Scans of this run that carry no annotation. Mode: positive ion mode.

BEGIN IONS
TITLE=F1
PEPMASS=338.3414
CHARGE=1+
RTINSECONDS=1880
226.207 7
234.191 7
241.149 7
254.220 10
255.182 8
281.353 10
293.220 7
294.299 8
295.359 9
297.106 9
298.131 10
303.263 24
304.276 52
311.209 15
312.205 15
321.257 70
322.185 100
324.178 9
END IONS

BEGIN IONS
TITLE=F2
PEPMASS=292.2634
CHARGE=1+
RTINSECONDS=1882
190.001 3
218.237 3
219.162 100
232.011 3
233.007 5
234.138 3
236.041 4
246.121 7
247.160 3
248.257 5
249.142 5
251.173 4
262.978 3
264.081 8
265.114 4
274.041 24
275.049 9
276.065 3
END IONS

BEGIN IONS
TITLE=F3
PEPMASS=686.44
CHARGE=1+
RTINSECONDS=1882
369.290 44
384.156 28
426.311 37
479.408 24
551.171 35
558.282 23
561.506 34
562.274 47
600.354 26
626.111 24
628.543 29
640.052 48
640.884 53
641.556 34
642.367 52
650.288 56
668.016 46
669.320 100
END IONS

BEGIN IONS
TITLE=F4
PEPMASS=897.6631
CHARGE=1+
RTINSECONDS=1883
395.996 26
421.084 32
429.079 26
458.326 24
511.909 46
528.256 52
539.407 37
551.302 43
609.413 25
625.529 24
641.591 25
644.920 41
755.407 79
809.163 55
811.974 37
851.881 23
870.838 47
880.376 100
END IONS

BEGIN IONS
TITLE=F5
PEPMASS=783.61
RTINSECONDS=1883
286.141 21
319.010 24
408.031 56
441.044 41
453.304 29
455.320 35
461.239 40
510.852 25
607.340 24
613.137 43
623.864 25
665.533 26
668.565 24
696.966 26
701.925 36
737.551 21
739.520 100
765.467 79
END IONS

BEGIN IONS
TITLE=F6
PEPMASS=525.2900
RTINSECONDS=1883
359.134 11
365.016 19
395.275 17
419.354 13
421.248 15
447.274 12
450.335 11
451.357 11
463.213 19
463.947 11
465.760 12
478.986 16
480.216 14
481.085 42
482.282 21
498.336 24
507.166 100
508.100 36
END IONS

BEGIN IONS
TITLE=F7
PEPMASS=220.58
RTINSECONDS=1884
149.910 10
152.168 12
160.022 11
161.070 17
162.061 20
163.115 13
164.069 14
164.942 12
175.996 34
177.007 33
178.051 35
178.974 34
190.145 11
192.139 20
202.107 93
202.930 100
204.050 79
205.127 13
END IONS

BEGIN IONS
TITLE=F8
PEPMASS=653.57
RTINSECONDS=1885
288.922 22
313.186 25
323.284 22
343.260 24
357.233 20
373.323 25
527.104 25
569.338 20
573.659 20
595.413 34
607.089 52
608.186 25
609.377 20
611.162 19
626.431 32
635.347 100
636.529 40
645.361 20
END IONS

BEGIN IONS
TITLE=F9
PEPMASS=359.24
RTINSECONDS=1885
263.036 16
286.212 17
288.283 12
289.302 13
300.306 13
301.268 16
302.280 14
313.195 16
314.202 25
315.064 23
316.349 13
317.167 20
318.333 13
328.308 13
331.217 21
332.044 28
341.171 100
342.270 77
END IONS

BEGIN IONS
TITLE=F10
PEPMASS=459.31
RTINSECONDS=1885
272.304 11
313.225 14
321.139 14
336.107 12
375.178 17
387.302 15
391.191 17
401.170 17
409.980 18
414.187 19
415.296 72
416.366 28
417.312 15
423.345 11
432.278 18
440.419 45
441.184 100
442.238 65
END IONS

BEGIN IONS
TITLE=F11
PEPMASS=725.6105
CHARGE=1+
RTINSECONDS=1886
309.169 14
409.291 19
427.763 14
431.101 100
445.521 14
449.335 21
461.430 15
489.731 12
502.355 24
513.061 17
595.504 12
657.606 32
667.285 16
679.488 18
690.198 16
696.138 18
697.504 20
707.221 52
END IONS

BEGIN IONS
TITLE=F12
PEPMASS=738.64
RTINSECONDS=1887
381.338 25
384.047 21
386.303 21
401.962 39
450.064 35
485.357 38
513.142 25
515.681 23
547.849 22
579.374 24
609.281 22
619.160 29
675.192 37
676.883 29
694.271 56
710.157 36
720.412 100
721.400 36
END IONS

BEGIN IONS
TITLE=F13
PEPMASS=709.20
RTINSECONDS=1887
266.317 9
375.182 13
414.958 10
417.339 29
429.131 9
457.224 10
507.399 15
535.491 9
563.806 9
568.241 14
576.319 10
608.238 12
641.032 28
651.420 10
662.467 17
663.420 100
664.490 32
673.095 10
END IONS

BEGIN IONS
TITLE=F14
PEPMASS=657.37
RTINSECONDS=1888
321.347 23
372.357 21
453.288 55
457.335 28
507.218 20
529.282 20
532.820 24
554.909 28
561.517 28
588.950 28
610.593 26
611.306 30
612.070 21
613.489 36
621.211 33
629.205 31
639.363 100
640.324 71
END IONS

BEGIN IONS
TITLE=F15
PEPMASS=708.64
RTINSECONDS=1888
224.237 11
321.381 7
477.225 7
506.312 11
519.395 10
530.497 12
549.333 19
587.867 7
607.199 10
612.392 9
619.240 16
647.255 7
651.346 8
663.179 100
664.423 15
665.128 12
690.343 44
691.322 19
END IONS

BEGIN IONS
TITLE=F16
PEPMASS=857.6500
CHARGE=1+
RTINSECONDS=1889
265.146 30
393.394 56
502.979 30
505.236 69
506.135 38
541.363 28
543.148 45
545.304 31
725.250 58
757.410 91
771.593 44
789.030 38
793.254 39
804.613 38
810.739 80
813.578 68
815.408 68
834.028 100
END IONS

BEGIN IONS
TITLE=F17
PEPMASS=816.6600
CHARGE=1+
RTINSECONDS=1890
264.147 22
439.183 20
441.201 23
445.384 16
493.515 21
498.974 20
512.602 37
538.512 15
602.557 23
612.411 17
640.245 23
722.985 16
732.398 29
758.382 100
770.530 16
774.330 52
775.729 16
798.250 39
END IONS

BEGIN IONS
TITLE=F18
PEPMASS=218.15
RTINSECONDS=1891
125.858 16
148.047 22
158.180 12
159.196 15
159.997 19
161.995 15
175.172 13
176.070 57
177.017 50
178.146 17
188.093 22
190.039 51
191.063 11
200.036 100
201.103 42
202.058 27
203.137 35
203.955 12
END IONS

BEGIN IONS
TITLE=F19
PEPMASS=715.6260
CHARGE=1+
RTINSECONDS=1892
390.184 41
398.181 46
413.969 37
465.571 39
498.492 41
558.329 38
569.164 60
579.214 35
625.592 41
627.375 49
647.662 74
657.351 63
668.948 58
670.223 38
671.421 75
679.452 50
687.618 46
697.290 100
END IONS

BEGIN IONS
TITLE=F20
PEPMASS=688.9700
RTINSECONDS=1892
337.012 33
360.420 41
369.183 37
381.067 33
391.408 60
413.774 46
422.127 52
448.321 36
533.886 47
535.351 68
542.247 33
628.127 51
643.064 44
643.572 56
644.644 100
645.632 70
670.036 47
671.050 84
END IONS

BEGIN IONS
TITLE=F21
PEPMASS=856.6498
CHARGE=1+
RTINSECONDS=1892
350.264 43
374.185 52
424.085 59
426.080 44
484.299 36
515.575 36
531.971 39
539.808 47
570.227 29
613.033 30
637.548 67
658.397 30
721.018 38
731.649 42
739.595 95
768.118 29
812.684 100
838.568 60
END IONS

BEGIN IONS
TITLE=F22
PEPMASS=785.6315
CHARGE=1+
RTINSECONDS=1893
344.730 21
424.227 34
448.998 20
453.074 27
465.080 31
489.246 22
489.767 22
547.509 17
634.173 17
667.221 40
683.158 100
700.123 28
725.245 53
727.391 18
741.229 22
743.471 22
767.735 37
768.559 26
END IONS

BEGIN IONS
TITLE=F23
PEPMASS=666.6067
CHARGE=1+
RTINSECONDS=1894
287.167 27
290.835 30
305.264 42
369.131 31
505.492 29
508.016 27
523.188 47
569.086 28
602.504 60
605.187 29
607.475 38
621.267 99
622.200 86
628.391 30
631.203 100
647.872 61
648.556 38
649.232 77
END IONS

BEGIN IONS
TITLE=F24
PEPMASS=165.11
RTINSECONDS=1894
58.992 4
83.009 23
94.904 6
110.985 3
120.042 3
123.011 36
123.943 100
134.121 4
136.063 4
137.035 11
138.026 3
148.119 77
150.032 7
END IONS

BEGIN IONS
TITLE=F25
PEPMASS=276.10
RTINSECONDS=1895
147.978 14
160.098 11
205.146 19
206.125 14
216.154 26
217.087 22
218.172 18
220.219 13
230.228 31
231.177 12
232.218 27
233.928 22
246.275 12
248.105 35
257.250 12
258.151 100
259.181 20
261.199 15
END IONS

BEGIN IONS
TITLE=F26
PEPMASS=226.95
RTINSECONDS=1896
90.864 10
154.101 4
158.853 100
166.058 7
167.061 6
168.115 11
169.142 4
182.058 3
184.058 11
184.877 8
186.202 8
198.168 5
198.967 9
208.158 19
209.163 16
210.197 12
210.970 7
218.104 7
END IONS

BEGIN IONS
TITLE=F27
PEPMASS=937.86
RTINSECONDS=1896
341.422 84
417.093 72
445.325 69
456.961 91
515.325 85
530.139 85
550.992 62
592.114 96
605.616 82
619.104 95
667.679 100
749.615 77
765.221 91
776.484 62
793.508 63
801.240 91
855.728 88
891.431 61
END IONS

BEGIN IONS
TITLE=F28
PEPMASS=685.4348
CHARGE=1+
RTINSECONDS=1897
435.063 56
506.336 29
510.331 29
516.869 28
524.673 36
525.311 31
539.298 34
597.137 34
610.734 31
617.261 31
625.198 41
626.322 31
631.500 24
639.102 83
641.048 77
641.645 47
657.311 67
667.075 100
END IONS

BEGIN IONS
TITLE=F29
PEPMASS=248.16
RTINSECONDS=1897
123.164 6
177.177 14
188.184 8
189.095 16
192.071 7
201.991 19
203.163 13
204.232 15
205.056 21
206.189 14
207.017 5
217.086 5
218.083 8
220.103 18
220.940 5
230.047 100
231.009 39
233.222 8
END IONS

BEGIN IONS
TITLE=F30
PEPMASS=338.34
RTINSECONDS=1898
149.009 9
177.143 9
184.168 16
240.092 8
278.039 11
279.038 14
280.270 13
294.245 14
295.153 8
296.151 16
297.267 11
303.286 46
310.231 15
311.286 18
315.159 7
320.185 47
321.187 100
323.182 9
END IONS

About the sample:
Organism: Spheciospongia vesparium
Acquired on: 7T LTQ FT Ultra, Thermo Fisher Scientific
Run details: material: seawater dissolved organic matter extract; treatment: exhalent seawater; method: reverse phase LC, positive ESI, FT-ICR; setting: near-shore hard bottom reef
Data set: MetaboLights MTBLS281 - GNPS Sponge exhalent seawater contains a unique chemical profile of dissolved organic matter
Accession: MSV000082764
